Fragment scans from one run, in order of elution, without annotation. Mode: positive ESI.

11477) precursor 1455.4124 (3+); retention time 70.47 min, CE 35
++++, > 60 %	1336.540	1392.620	1411.776	1969.513
+++, 25–60 %	1261.661	1426.834	1440.632	1618.107	1630.610	1639.068	1704.600	1789.870	1830.606
++, 5–25 %	590.086	796.369	863.794	1287.056	1304.130	1356.981	1438.932	1756.066	1921.031

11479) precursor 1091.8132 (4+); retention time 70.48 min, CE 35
++++, > 60 %	1059.165
+++, 25–60 %	1022.136	1143.165	1192.270	1221.390	1362.897	1392.966
++, 5–25 %	1054.662	1072.372	1105.450	1143.966	1222.274	1279.858	1313.793	1325.184	1336.812	1353.180	1356.737	1393.732	1411.782	1572.951	1658.065

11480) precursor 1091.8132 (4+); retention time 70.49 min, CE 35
++++, > 60 %	1059.182	1221.534
+++, 25–60 %	1022.401	1105.853	1143.372	1192.511	1313.987	1363.220	1393.020	1412.042
++, 5–25 %	1049.062	1059.848	1072.372	1143.996	1336.444	1353.694	1356.756	1357.377	1362.580	1393.776	1658.588	1714.455

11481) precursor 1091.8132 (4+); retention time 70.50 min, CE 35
++++, > 60 %	767.250	929.201
+++, 25–60 %	598.078	764.557	825.518	887.372	911.564	1063.593	1073.490
++, 5–25 %	565.195	678.353	709.483	836.652	1047.443

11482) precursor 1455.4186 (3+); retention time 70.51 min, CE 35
++++, > 60 %	1392.837
+++, 25–60 %	1336.392	1383.915	1581.703
++, 5–25 %	907.397	1137.917	1223.292	1279.780	1327.585	1363.042	1405.719	1516.379	1562.473	1572.962	1580.200	1581.079	1657.305	1658.544	1713.898	1788.167	1807.361	1920.593

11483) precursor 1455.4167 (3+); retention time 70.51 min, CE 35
++++, > 60 %	1392.841	1657.362	1969.543
+++, 25–60 %	938.557	1137.919	1279.992	1292.724	1305.667	1336.744	1360.911	1388.878	1526.847
++, 5–25 %	917.876	1016.831	1090.980	1129.617	1365.536	1380.924	1394.081	1405.468	1632.125	1694.693

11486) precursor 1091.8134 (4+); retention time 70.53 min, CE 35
++++, > 60 %	929.421
+++, 25–60 %	553.940
++, 5–25 %	767.684	791.446	849.284	898.141	920.490	921.642	939.031	941.251	1016.766	1020.595	1072.912	1074.791

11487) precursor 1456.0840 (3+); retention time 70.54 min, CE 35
++++, > 60 %	1392.691
+++, 25–60 %	1273.470	1411.429	1489.480	1705.445
++, 5–25 %	596.458	837.069	954.984	963.799	1279.512	1310.399	1335.097	1344.716	1506.615	1507.361	1580.120	1604.400	1648.268	1765.083	1769.396	1772.813	1849.609

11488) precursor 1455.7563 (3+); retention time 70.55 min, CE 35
++++, > 60 %	1279.609	1390.908	1392.586	1626.835	1657.387	1873.755
+++, 25–60 %	1221.594	1336.526	1438.237	1515.887	1598.543	1658.516	1742.171
++, 5–25 %	972.721	1197.618	1429.025	1438.872

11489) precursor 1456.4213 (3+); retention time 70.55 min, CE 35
++++, > 60 %	1393.187
+++, 25–60 %	1167.296	1279.918	1327.536	1336.694	1392.564	1405.788	1411.383	1580.480
++, 5–25 %	1137.922	1166.513	1223.883	1271.125	1350.000	1384.120	1563.770	1581.409	1608.990	1693.866	1694.649	1787.923	1919.874

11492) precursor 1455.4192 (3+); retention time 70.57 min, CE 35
++++, > 60 %	1393.023
+++, 25–60 %	1223.378	1336.452	1580.383	1581.558
++, 5–25 %	963.648	1268.913	1279.759	1300.884	1356.897	1375.143	1383.782	1433.428	1554.246	1572.590	1657.805	1693.833	1715.044	1733.577	1807.879	1888.611	1919.921

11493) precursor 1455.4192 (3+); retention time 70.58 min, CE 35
++++, > 60 %	1334.773	1373.876	1515.683
+++, 25–60 %	1009.578	1051.984	1130.006	1354.642	1411.289	1437.980	1504.531	1505.871	1601.322	1613.669	1651.176	1812.472
++, 5–25 %	1016.815	1930.070	1959.217

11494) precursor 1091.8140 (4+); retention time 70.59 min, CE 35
++++, > 60 %	1059.602
+++, 25–60 %	1143.899	1363.350
++, 5–25 %	1022.689	1049.218	1143.140	1144.597	1192.853	1221.655	1281.064	1303.516	1314.433	1325.499	1336.690	1357.989	1393.555	1394.350	1412.343	1467.013	1788.689	1789.888
+, ≤ 5 %	1271.133

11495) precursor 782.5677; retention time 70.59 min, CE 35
++++, > 60 %	503.612	520.354	652.206
+++, 25–60 %	295.250	404.306	504.526	540.697	609.448	636.317	668.395	696.219	748.787	749.433	766.724
++, 5–25 %	284.018	337.957	441.208	508.276	585.097	601.504	616.265	680.183

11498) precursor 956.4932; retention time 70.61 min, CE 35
++++, > 60 %	794.419
++, 5–25 %	671.508	705.377	776.390	793.803	902.444	920.495
+, ≤ 5 %	653.396	759.483	818.445	836.359	867.396	884.483	938.355

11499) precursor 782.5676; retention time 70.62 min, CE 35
++++, > 60 %	442.906	503.613	520.144	766.338
+++, 25–60 %	271.182	432.148	499.499	502.300	544.707	566.438	571.372	597.803	602.418	622.356	654.541	668.196	681.702	698.183	713.355	727.613	749.387
++, 5–25 %	722.751

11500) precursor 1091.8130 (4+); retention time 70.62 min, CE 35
++++, > 60 %	1022.620	1059.430	1143.565	1221.946	1363.369
+++, 25–60 %	1106.064	1192.552	1314.157	1393.183	1412.290
++, 5–25 %	931.181	1060.100	1073.140	1193.266	1280.628	1302.832	1314.758	1337.121	1351.128	1357.071	1394.082	1664.722

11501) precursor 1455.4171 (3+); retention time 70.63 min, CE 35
++++, > 60 %	1129.020	1438.834	1441.245	1572.693	1657.491	1700.941
+++, 25–60 %	804.413	1638.921

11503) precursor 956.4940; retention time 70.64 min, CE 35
++++, > 60 %	794.336
++, 5–25 %	671.401	705.373	776.385	920.505
+, ≤ 5 %	653.310	759.549	792.714	818.457	836.333	884.411	902.356	938.658

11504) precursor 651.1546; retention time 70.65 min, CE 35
++++, > 60 %	271.075	519.105
++, 5–25 %	375.241	433.130	521.165
+, ≤ 5 %	329.045	341.218	376.313	403.078	418.221	475.052	501.165	504.271	522.208	565.102	632.594	633.253

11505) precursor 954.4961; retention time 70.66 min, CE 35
++++, > 60 %	792.383
++, 5–25 %	671.434	703.423	774.415	918.399
+, ≤ 5 %	685.158	757.516	816.422	834.337	882.513	900.481	936.270

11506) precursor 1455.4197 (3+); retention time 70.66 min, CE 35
++++, > 60 %	1392.917	1393.569	1580.645
+++, 25–60 %	1280.012	1581.640
++, 5–25 %	773.502	1129.969	1138.616	1223.206	1224.070	1280.695	1334.066	1363.180	1383.915	1391.774	1411.831	1433.571	1467.438	1694.826	1789.002	1806.534	1807.526

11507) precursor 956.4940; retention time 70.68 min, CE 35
++++, > 60 %	795.409
++, 5–25 %	706.543	777.529	794.305	903.533	921.521
+, ≤ 5 %	654.596	671.359	672.455	688.529	705.558	776.706	819.351	837.389	885.007	939.412

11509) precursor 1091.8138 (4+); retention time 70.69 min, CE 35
++++, > 60 %	1058.898	1362.353	1392.705
+++, 25–60 %	1022.126	1054.625	1143.196	1220.959	1313.574	1411.582
++, 5–25 %	806.421	938.417	963.602	1011.195	1017.074	1105.472	1142.595	1166.885	1191.980	1280.079	1301.875	1336.156	1572.739

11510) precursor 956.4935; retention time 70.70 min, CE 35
++++, > 60 %	794.327
++, 5–25 %	671.398	705.314	776.352	920.499
+, ≤ 5 %	687.355	759.603	792.432	818.506	836.448	884.399	902.506	938.430

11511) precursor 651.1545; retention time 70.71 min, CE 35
++++, > 60 %	271.042
+++, 25–60 %	519.114	521.200
++, 5–25 %	375.199	433.098	522.311	565.028
+, ≤ 5 %	225.234	267.238	329.111	341.330	376.259	401.285	403.205	418.084	446.010	475.227	501.159	504.451	575.496	632.299	633.184

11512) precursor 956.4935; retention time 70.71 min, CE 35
++++, > 60 %	795.501
++, 5–25 %	672.362	706.476	777.433	794.661	903.433	921.413
+, ≤ 5 %	624.997	671.171	688.587	705.541	793.856	818.723	819.385	837.409	873.305	885.634	939.389

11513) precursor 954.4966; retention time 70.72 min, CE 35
++++, > 60 %	792.364
++, 5–25 %	671.438	703.376	774.484	918.482
+, ≤ 5 %	685.441	816.454	834.405	882.469	900.414

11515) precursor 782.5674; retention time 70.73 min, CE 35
++++, > 60 %	502.465
+++, 25–60 %	520.409	620.500
++, 5–25 %	401.236	515.188	599.434	602.666	618.140	693.406	764.524
+, ≤ 5 %	275.001	402.263	436.672	469.324	505.205	521.247	553.443	650.107	692.490	731.364	745.739	765.855

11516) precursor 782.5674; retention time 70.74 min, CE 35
++++, > 60 %	502.494	503.424	520.425
+++, 25–60 %	403.304	521.574	535.325	621.387	651.221
++, 5–25 %	271.084	272.240	309.179	402.338	436.077	470.697	483.319	519.143	524.247	555.429	697.460	739.299	751.261	764.919

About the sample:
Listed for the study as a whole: Petroselinum crispum, blank sample
Acquired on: LTQ-FT (Thermo Fisher Scientific)
Sample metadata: treatment: greenhouse grown, 34S labeled; organism: Petroselinum crispum; cultivar: Paramount; tissue: shoot
Project: LC-MS analysis of parsley
